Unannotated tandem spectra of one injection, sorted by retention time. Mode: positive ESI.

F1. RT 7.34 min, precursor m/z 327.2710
77.006, 261 / 95.017, 164 / 187.038, 136 / 195.135, 167 / 204.112, 132 / 251.200, 268 / 304.926, 129 / 311.217, 181 / 325.222, 125 / 327.271, 999

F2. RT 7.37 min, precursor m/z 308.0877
75.022, 27 / 77.023, 38 / 151.044, 26 / 267.062, 102 / 285.072, 999 / 286.072, 179 / 303.083, 470 / 304.080, 82 / 305.078, 30 / 308.088, 243

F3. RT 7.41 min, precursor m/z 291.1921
146.071, 79 / 161.016, 81 / 187.110, 61 / 212.883, 67 / 233.134, 61 / 257.149, 67 / 266.946, 93 / 267.038, 73 / 276.133, 63 / 291.196, 999

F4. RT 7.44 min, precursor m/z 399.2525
81.072, 46 / 219.101, 47 / 236.018, 53 / 255.136, 66 / 313.180, 53 / 360.114, 47 / 379.312, 999 / 380.314, 295 / 397.237, 87 / 397.323, 614

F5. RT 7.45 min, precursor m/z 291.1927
107.044, 111 / 116.965, 102 / 141.000, 98 / 146.052, 98 / 181.122, 128 / 194.038, 141 / 201.060, 95 / 244.942, 121 / 267.090, 95 / 291.190, 999

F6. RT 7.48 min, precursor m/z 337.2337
125.021, 150 / 137.056, 78 / 207.136, 81 / 221.153, 137 / 235.130, 172 / 235.164, 102 / 249.184, 161 / 335.218, 324 / 335.303, 103 / 337.234, 999

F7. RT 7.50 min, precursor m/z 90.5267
79.019, 453 / 79.997, 86 / 87.005, 581 / 88.004, 105 / 88.024, 999

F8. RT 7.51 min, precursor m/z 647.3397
173.021, 159 / 207.003, 220 / 225.017, 117 / 243.027, 222 / 281.034, 136 / 317.061, 999 / 318.062, 106 / 321.237, 146 / 337.232, 257 / 629.341, 216

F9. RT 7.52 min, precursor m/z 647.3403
98.984, 79 / 173.019, 100 / 207.002, 102 / 243.026, 109 / 281.037, 95 / 313.269, 96 / 317.061, 999 / 318.062, 127 / 319.225, 82 / 629.323, 165

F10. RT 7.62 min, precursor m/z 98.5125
78.002, 144 / 87.003, 554 / 88.003, 365 / 96.010, 999 / 97.009, 546

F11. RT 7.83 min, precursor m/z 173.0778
100.965, 59 / 130.061, 44 / 131.932, 103 / 132.002, 66 / 133.930, 37 / 149.942, 103 / 153.066, 61 / 154.954, 61 / 161.163, 39 / 173.080, 999

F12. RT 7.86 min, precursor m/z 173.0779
131.018, 73 / 131.075, 36 / 131.931, 129 / 141.960, 63 / 149.940, 189 / 150.014, 68 / 173.078, 999

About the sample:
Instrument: maXis
Run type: blank
Title: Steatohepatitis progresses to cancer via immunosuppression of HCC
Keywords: HCC, NAFLD, NASH
